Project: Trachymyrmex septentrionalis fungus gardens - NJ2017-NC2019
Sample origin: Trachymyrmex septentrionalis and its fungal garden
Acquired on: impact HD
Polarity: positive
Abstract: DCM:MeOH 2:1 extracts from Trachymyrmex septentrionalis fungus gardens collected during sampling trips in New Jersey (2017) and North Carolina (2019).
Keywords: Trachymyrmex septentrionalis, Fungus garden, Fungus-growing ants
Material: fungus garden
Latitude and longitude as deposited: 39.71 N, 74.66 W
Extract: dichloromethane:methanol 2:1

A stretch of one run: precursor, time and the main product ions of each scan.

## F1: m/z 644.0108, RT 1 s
#mass	rel_int
644.0077	100
602.0191	24
337.4957	6
637.9724	5

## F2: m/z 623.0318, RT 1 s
#mass	rel_int
623.0319	100
540.0038	86
477.9848	34
558.0148	28
475.9903	19
455.9827	18
393.9645	18
415.9664	13
413.9713	10
331.9448	9
541.0080	8
351.9526	7
457.9795	5
289.9315	5
478.9859	4

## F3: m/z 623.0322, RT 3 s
#mass	rel_int
623.0316	100
540.0037	89
477.9862	33
558.0157	30
393.9634	21
475.9894	19
455.9828	16
413.9717	13
415.9675	12
331.9443	12
541.0054	9
351.9516	8
289.9317	6
457.9785	6
353.9473	5
269.9242	4
125.9659	4
287.9352	4

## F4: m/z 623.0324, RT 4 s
#mass	rel_int
623.0317	100
540.0047	88
477.9856	32
558.0159	28
475.9891	19
393.9641	19
455.9826	16
415.9657	13
413.9709	11
541.0070	11
331.9452	10
289.9316	7
351.9529	7
457.9796	6
269.9254	5
353.9485	5
395.9607	4
373.9580	4

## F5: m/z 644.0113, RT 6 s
#mass	rel_int
644.0078	100
602.0283	16

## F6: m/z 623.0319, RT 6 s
#mass	rel_int
623.0316	100
540.0040	85
477.9859	29
558.0149	25
393.9635	17
475.9897	17
455.9828	17
413.9712	11
415.9667	10
541.0067	9
331.9448	8
351.9521	7
289.9326	5
457.9806	5

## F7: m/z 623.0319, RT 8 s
#mass	rel_int
623.0318	100
540.0035	97
477.9856	32
558.0145	30
455.9827	19
393.9645	19
475.9896	18
413.9715	12
415.9659	12
331.9446	10
541.0066	9
351.9503	9
289.9314	6
457.9780	5
287.9344	5
353.9478	4
269.9244	4

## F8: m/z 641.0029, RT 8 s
#mass	rel_int
602.0253	100
603.0167	20

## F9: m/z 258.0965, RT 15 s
#mass	rel_int
124.9745	100
104.0790	66
184.0540	65
86.0661	27
124.0139	24
118.0601	17
98.9556	16
166.0422	8

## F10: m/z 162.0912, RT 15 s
#mass	rel_int
162.0914	100
102.0634	85
103.0106	68
84.9979	52
101.0317	12
160.0861	11
87.0134	11
160.1129	10
84.0142	8
103.0658	7
86.0302	7
98.0316	6
100.9839	5
60.0474	4

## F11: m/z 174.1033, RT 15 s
#mass	rel_int
174.1033	100
87.0138	84
71.0277	56
70.0324	27
86.0299	27
114.0290	7
69.0007	7
84.0522	6
83.0298	6
95.0304	5
68.0166	4
98.0321	4
84.0132	4
128.0455	4
111.0257	4
104.0446	4
82.0331	4
88.0565	3

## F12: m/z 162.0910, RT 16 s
#mass	rel_int
162.0913	100
102.0632	94
103.0111	82
84.9984	70
160.1115	17
101.0310	16
160.0861	11
86.0294	11
71.0269	10
84.0141	8
125.0451	8
87.0147	7
104.0129	7
83.0173	7
60.0467	5
103.0665	5
97.0491	5
69.0014	4

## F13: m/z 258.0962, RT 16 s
#mass	rel_int
124.9745	100
104.0790	64
184.0541	61
118.0598	36
124.0139	33
86.0661	23
98.9556	16
166.0419	9

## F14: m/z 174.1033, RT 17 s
#mass	rel_int
87.0135	100
71.0275	83
174.1036	79
86.0303	47
70.0319	21
114.0273	12
88.0177	12
98.9468	10
112.0582	9
96.0155	9
113.0331	9
111.0261	8
128.0826	8
69.0017	7
84.9971	7
128.0094	7
98.0357	7
88.0568	6

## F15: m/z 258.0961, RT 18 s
#mass	rel_int
124.0136	100
184.0548	51
104.0790	41
124.9750	37
86.0658	25
118.0608	24
112.0225	12
98.9558	10
96.9989	9
140.0098	9
84.0138	8
154.0630	7
94.9944	7
136.0517	7
166.0370	7
115.0113	7
168.0480	6
125.0151	6

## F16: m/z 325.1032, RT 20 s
#mass	rel_int
192.0693	100
174.0578	21
136.0378	16
125.9965	13
127.0139	10
193.0725	9
130.0267	9
111.0150	8
84.0130	7
144.0443	7
84.9979	6
123.0193	6
86.0660	6
132.0779	5
145.0285	5
99.0156	5
140.0481	5
240.0712	5

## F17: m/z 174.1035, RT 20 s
#mass	rel_int
87.0135	100
174.1031	99
70.0323	64
71.0280	57
86.0300	18
112.0585	14
69.0010	10
111.0290	8
138.0417	6
83.0293	6
88.0166	6
88.0555	5
68.0163	4
67.0199	4

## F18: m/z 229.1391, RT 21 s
#mass	rel_int
142.0626	100
229.1390	84
84.0502	16
70.0318	14
114.0277	12
96.0518	5
143.0658	5
98.0311	4

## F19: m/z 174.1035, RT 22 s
#mass	rel_int
174.1034	100
87.0138	96
71.0277	76
86.0295	29
130.0401	15
146.0376	15
70.0325	9
88.0559	8
69.0002	8
83.0293	6
111.0279	6
128.0256	5

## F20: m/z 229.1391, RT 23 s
#mass	rel_int
142.0628	100
229.1385	90
70.0318	15
84.0504	12
114.0284	11
124.0506	9
143.0651	6
96.0517	5

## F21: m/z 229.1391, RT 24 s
#mass	rel_int
142.0626	100
229.1387	91
70.0323	14
114.0285	11
96.0514	8
124.0507	6
114.0648	5

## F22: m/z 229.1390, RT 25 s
#mass	rel_int
142.0627	100
229.1391	89
70.0319	27
114.0279	12
96.0514	9
114.0652	6
124.0497	5

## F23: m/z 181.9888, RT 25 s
#mass	rel_int
119.9818	100
181.9882	99
163.9758	55
121.0630	17
120.0558	12
136.0499	10
91.9848	9
63.9845	8
91.0236	8
137.0580	8
137.9946	7
131.9522	6
93.9962	6
83.0192	6
96.0120	5
135.0773	5
164.9814	5

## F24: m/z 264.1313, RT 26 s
#mass	rel_int
200.1097	100
84.9978	51
131.0323	20
182.0971	19
228.1082	17
136.0381	13
246.1161	11
262.1521	11
87.0011	10
128.0831	9
144.0782	9
201.1141	8
145.0268	7
144.0430	7
98.0683	5
86.0652	5
210.0947	5
126.0306	5

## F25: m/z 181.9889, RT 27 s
#mass	rel_int
181.9885	100
119.9818	67
163.9769	60
121.0615	28
120.0544	26
91.9843	21
63.9854	16
136.0517	9
137.9933	9
93.9981	9
180.0842	8
140.0078	7
134.0735	7
91.0241	7
118.9165	6
115.0262	5
81.0038	5
97.9379	5

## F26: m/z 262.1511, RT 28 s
#mass	rel_int
84.9980	100
200.1099	91
144.0797	42
228.1070	24
131.0314	21
201.1071	18
87.0019	16
262.1489	15
86.0657	15
145.0258	13
182.1009	10
126.0281	10
95.0178	10
151.0158	9
84.0151	9
112.0102	8
166.0292	8
128.0816	8

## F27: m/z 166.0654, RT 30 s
#mass	rel_int
120.0549	100
103.0261	92
91.0245	10
121.0580	8
93.0403	7
104.0299	7
79.0227	5

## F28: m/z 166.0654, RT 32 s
#mass	rel_int
120.0549	100
103.0261	88
91.0244	10
121.0581	8
93.0411	6
104.0298	6
77.0065	5

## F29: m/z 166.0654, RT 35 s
#mass	rel_int
120.0550	100
103.0261	93
91.0246	10
93.0404	8
104.0297	7
79.0223	7
121.0581	7
77.0067	5
119.0459	4

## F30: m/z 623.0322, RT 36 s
#mass	rel_int
623.0316	100
540.0043	93
477.9858	36
558.0156	33
393.9646	23
475.9910	21
455.9819	18
413.9715	14
415.9642	12
331.9445	10
541.0067	9
351.9523	7
457.9801	7
289.9316	6
353.9486	5
269.9234	4
290.9153	4
125.9661	4

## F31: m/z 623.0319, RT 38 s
#mass	rel_int
623.0314	100
540.0042	96
477.9853	40
558.0139	31
393.9641	26
475.9888	21
455.9831	20
413.9704	17
415.9657	15
331.9438	12
541.0076	10
351.9514	10
289.9318	9
457.9802	6
329.9484	5
287.9360	4
373.9594	4
353.9464	4

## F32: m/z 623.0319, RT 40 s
#mass	rel_int
623.0313	100
540.0040	91
477.9861	33
558.0150	31
393.9639	21
475.9899	19
455.9820	17
415.9672	13
413.9702	13
331.9446	12
541.0074	8
351.9520	8
457.9773	6
289.9313	5
353.9464	4
395.9608	4
287.9359	4
373.9576	4

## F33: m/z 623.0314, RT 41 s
#mass	rel_int
623.0312	100
540.0042	94
477.9855	36
558.0157	30
393.9640	21
455.9833	21
475.9902	18
413.9702	13
415.9659	13
331.9448	12
541.0072	11
351.9518	7
353.9482	6
289.9312	6
457.9804	5
269.9240	4
125.9664	4
478.9827	4

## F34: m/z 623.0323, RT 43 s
#mass	rel_int
623.0315	100
540.0038	91
477.9855	34
558.0150	29
455.9828	22
475.9892	20
393.9641	20
413.9711	12
331.9442	11
415.9661	10
541.0060	9
351.9519	6
289.9312	5
457.9792	5
395.9609	5
291.9266	4
269.9234	4
287.9352	4

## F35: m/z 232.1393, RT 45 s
#mass	rel_int
84.9978	100
112.9965	19
122.9827	11
173.0627	10
144.0780	10
95.0215	9
109.0376	8
141.0294	7
144.0216	6
97.0381	6
138.0699	6
107.0580	5
129.0536	5
91.0226	5
123.0532	5
74.0268	4
137.9993	4

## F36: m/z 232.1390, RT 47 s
#mass	rel_int
84.9981	100
112.9947	16
122.9824	15
173.0594	13
151.0524	11
144.0813	11
86.0659	10
135.0580	9
107.0596	9
84.0497	8
109.0351	7
167.0477	7
95.0203	7
91.0257	6
216.1233	6
105.0389	6
127.0121	5
101.0313	5

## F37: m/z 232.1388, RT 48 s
#mass	rel_int
84.9976	100
112.9967	18
86.0650	17
144.0794	14
173.0583	10
121.0399	7
86.0016	7
68.9640	7
105.0436	6
155.0123	6
153.0297	6
216.0906	5
99.0160	5
127.0110	5
95.0204	5
81.0039	5
148.0117	5
109.0379	4

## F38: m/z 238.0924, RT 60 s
#mass	rel_int
132.0565	100
192.0848	37
120.0541	28
105.0433	22
130.0416	21
117.0316	12
119.0459	11
115.0260	10
135.0578	9
133.0609	7
173.0239	6
118.0352	5
172.0168	5
149.0739	5
200.0165	5
103.0247	5
79.0235	5

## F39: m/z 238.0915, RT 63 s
#mass	rel_int
132.0562	100
172.0185	67
120.0542	43
200.0176	35
192.0837	27
116.0231	25
144.0209	24
105.0413	20
130.0395	18
103.0266	10
135.0564	9
117.0280	8
146.0046	8
190.0311	8
166.0651	8
107.0211	7
133.0611	7
146.0363	7

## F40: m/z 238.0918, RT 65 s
#mass	rel_int
132.0564	100
172.0193	67
200.0157	51
120.0550	45
116.0227	37
192.0842	26
130.0406	25
105.0406	21
117.0305	15
144.0215	15
145.9993	11
115.0273	10
121.0597	9
103.0247	8
149.0010	7
148.0153	7
107.0563	6
133.0602	6

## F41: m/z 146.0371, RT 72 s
#mass	rel_int
146.0371	100
91.0246	14
117.0311	9
118.0386	8
104.0214	7
128.0247	6
77.0066	4
92.0271	2
105.0172	1
95.0205	1
129.0247	1
90.0161	1
65.0053	1
119.0423	1

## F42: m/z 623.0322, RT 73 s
#mass	rel_int
623.0313	100
540.0040	88
477.9859	33
558.0150	31
393.9646	19
475.9901	18
455.9832	16
413.9711	12
415.9669	11
541.0071	11
331.9448	11
351.9510	7
289.9323	6
457.9799	5
353.9489	4
333.9394	4

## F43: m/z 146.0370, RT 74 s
#mass	rel_int
146.0370	100
91.0244	14
117.0308	10
118.0385	8
128.0244	7
104.0220	6
77.0067	4
95.0203	1
105.0187	1
92.0264	1
129.0254	1
65.0049	1
119.0425	1
89.0083	1

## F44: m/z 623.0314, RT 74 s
#mass	rel_int
623.0320	100
540.0042	88
477.9857	32
558.0143	29
393.9638	18
475.9887	18
455.9822	14
415.9680	14
413.9700	11
541.0070	10
331.9456	10
351.9517	8
289.9309	6
457.9796	5
290.9160	4

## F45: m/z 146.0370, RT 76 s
#mass	rel_int
146.0370	100
91.0247	14
117.0309	9
118.0386	9
128.0246	7
104.0214	6
77.0066	4
95.0199	2
105.0181	2
92.0278	1
119.0420	1
129.0254	1
90.0170	1
65.0053	1

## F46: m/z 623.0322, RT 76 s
#mass	rel_int
623.0317	100
540.0037	87
477.9857	34
558.0151	25
393.9632	19
475.9901	19
455.9822	16
415.9663	12
541.0059	11
413.9698	11
331.9449	9
457.9775	6
351.9516	6
289.9304	5

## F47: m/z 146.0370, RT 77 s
#mass	rel_int
146.0370	100
91.0244	15
117.0308	9
118.0383	9
128.0245	7
104.0217	6
77.0066	4
95.0198	2
65.0053	1
105.0167	1
92.0267	1
129.0249	1
119.0428	1

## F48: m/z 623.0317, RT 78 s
#mass	rel_int
623.0317	100
540.0035	85
477.9851	31
558.0147	26
475.9900	20
393.9644	17
455.9827	16
413.9705	15
415.9661	12
331.9441	10
541.0078	9
351.9518	6
457.9791	5
289.9321	5
353.9474	4
559.0170	4
291.9259	4
333.9395	4

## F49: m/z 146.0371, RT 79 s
#mass	rel_int
146.0371	100
91.0245	15
117.0310	10
118.0389	8
128.0248	7
104.0212	7
77.0066	4
95.0203	2
105.0186	2
92.0274	1
129.0239	1
65.0058	1
94.0355	1
119.0416	1

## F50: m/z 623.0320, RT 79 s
#mass	rel_int
623.0314	100
540.0037	82
477.9851	31
558.0142	27
475.9900	17
393.9636	17
455.9837	14
413.9707	10
415.9658	10
541.0056	10
331.9446	9
351.9507	6
457.9807	5
289.9315	4
395.9588	4
353.9465	4
291.9266	3

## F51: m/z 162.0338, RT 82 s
#mass	rel_int
162.0334	100
116.0232	51
144.0219	24
89.0089	18
120.0182	7
117.0249	3
134.0365	3
145.0239	2

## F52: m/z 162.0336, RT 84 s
#mass	rel_int
162.0332	100
116.0232	53
144.0202	35
89.0085	32
120.0183	10
94.0348	4
117.0270	4
134.0359	4
92.0196	2

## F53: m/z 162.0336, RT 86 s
#mass	rel_int
162.0338	100
116.0232	46
144.0208	31
89.0084	25
120.0192	5
117.0277	3
145.0254	3
134.0347	3
68.9656	2

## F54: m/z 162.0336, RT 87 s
#mass	rel_int
162.0337	100
116.0232	55
144.0210	31
89.0089	22
94.0349	6
120.0174	5
117.0274	4
117.0058	2
92.0208	2

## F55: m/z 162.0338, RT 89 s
#mass	rel_int
162.0340	100
116.0232	57
144.0218	41
89.0079	19
120.0211	8
134.0370	5
90.0109	3

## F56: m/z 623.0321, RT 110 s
#mass	rel_int
623.0319	100
540.0046	99
477.9858	38
558.0148	32
475.9901	23
393.9642	23
455.9833	20
413.9708	14
415.9680	13
331.9450	11
541.0075	10
351.9511	9
289.9309	7
457.9790	7
353.9481	6
395.9606	5
373.9581	5
269.9234	5

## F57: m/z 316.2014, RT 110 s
#mass	rel_int
216.1052	100
159.0436	49
316.2023	23
176.0711	17
86.0660	13
147.0598	9
217.1104	9
99.0154	9
173.1071	8
102.0628	7
115.0107	7
116.0461	7
140.0435	6
84.0519	5
227.0835	5

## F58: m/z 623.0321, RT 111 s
#mass	rel_int
623.0312	100
540.0040	86
477.9854	35
558.0148	30
455.9821	21
475.9911	21
393.9641	21
413.9708	12
415.9665	12
541.0072	10
331.9436	10
351.9510	7
289.9314	7
457.9802	6
269.9240	5
353.9474	5
333.9406	4
478.9845	4

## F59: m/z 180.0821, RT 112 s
#mass	rel_int
121.0391	100
103.0260	41
91.0246	33
93.0400	23
122.0426	14
124.0132	13
133.9982	11
105.0160	9
77.0075	9
120.0549	9
135.0555	7
152.0099	6
108.0161	6
97.9395	5

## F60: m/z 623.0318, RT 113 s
#mass	rel_int
623.0314	100
540.0036	91
477.9850	35
558.0159	30
475.9899	22
393.9641	21
455.9825	17
413.9706	13
415.9669	13
331.9450	11
541.0057	10
351.9505	8
457.9776	7
289.9319	7
269.9247	4
287.9375	4
373.9570	4
125.9661	4

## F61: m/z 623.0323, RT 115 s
#mass	rel_int
623.0320	100
540.0042	90
477.9856	36
558.0153	31
475.9894	24
393.9641	23
455.9834	22
413.9710	15
415.9660	13
331.9443	12
541.0054	10
351.9519	10
289.9315	8
457.9796	6
269.9231	5
353.9483	5
395.9579	4
290.9155	4

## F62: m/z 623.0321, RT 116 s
#mass	rel_int
623.0319	100
540.0040	95
477.9854	37
558.0153	31
393.9644	25
475.9908	21
455.9828	20
413.9718	14
415.9662	13
331.9449	11
541.0059	11
351.9520	8
289.9326	7
457.9781	6
290.9167	5
353.9473	4
287.9364	4
329.9495	4

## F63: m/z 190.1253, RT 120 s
#mass	rel_int
162.0331	100
144.0206	49
116.0220	45
130.0981	22
95.0557	19
172.0180	18
163.0363	15
112.0849	9
89.0081	8
145.0262	6
110.9464	6
67.0193	6

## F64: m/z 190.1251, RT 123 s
#mass	rel_int
162.0331	100
130.0972	43
112.0858	29
144.0218	28
95.0577	21
116.0227	20
172.0187	18
88.0096	8
109.0738	8
126.1032	8
69.0361	6
105.0415	5
163.0352	5
67.0205	5
89.0090	5
93.0417	5
70.9267	4

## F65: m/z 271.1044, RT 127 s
#mass	rel_int
151.0170	100
179.0518	15
152.0194	12
151.0529	5
149.0358	5
197.0637	5
125.0323	4
137.0372	4

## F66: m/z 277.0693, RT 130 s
#mass	rel_int
162.0335	100
144.0205	25
190.0312	13
231.0604	10
163.0358	7
259.0579	5
185.0512	5
116.0228	5

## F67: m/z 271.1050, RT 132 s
#mass	rel_int
151.0164	100
179.0507	14
152.0210	11
151.0533	6

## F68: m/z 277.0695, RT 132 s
#mass	rel_int
162.0335	100
144.0212	33
190.0307	12
231.0604	10
163.0363	7
259.0591	6
213.0499	5
116.0237	5

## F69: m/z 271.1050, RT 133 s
#mass	rel_int
151.0166	100
152.0191	12
179.0500	12
125.0343	7
151.0520	5

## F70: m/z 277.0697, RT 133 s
#mass	rel_int
162.0336	100
144.0209	26
190.0319	16
163.0378	11
231.0611	9
213.0497	6
259.0575	5

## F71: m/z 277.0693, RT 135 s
#mass	rel_int
162.0336	100
144.0210	38
190.0316	17
231.0606	12
163.0372	8
213.0481	8
235.0779	8
259.0581	7
185.0532	4

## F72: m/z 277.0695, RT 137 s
#mass	rel_int
162.0337	100
144.0213	32
190.0312	16
231.0605	13
163.0375	10
213.0483	8
235.0798	7
259.0576	6
116.0232	4

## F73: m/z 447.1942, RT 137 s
#mass	rel_int
235.0791	100
253.0893	31
254.0948	11
236.0794	10
237.0910	8
227.1062	7
107.0547	6
237.0568	6
86.0650	6
201.1053	5
131.0649	5
223.0507	4

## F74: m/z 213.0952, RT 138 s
#mass	rel_int
91.0244	100
119.0597	96
105.0418	88
107.0579	88
121.0751	82
149.0727	64
147.0577	47
131.0611	46
93.0404	36
135.0568	33
123.0543	30
79.0223	29
116.0355	21
103.0257	20
109.0379	19
177.0710	19
165.0704	18
213.0943	15
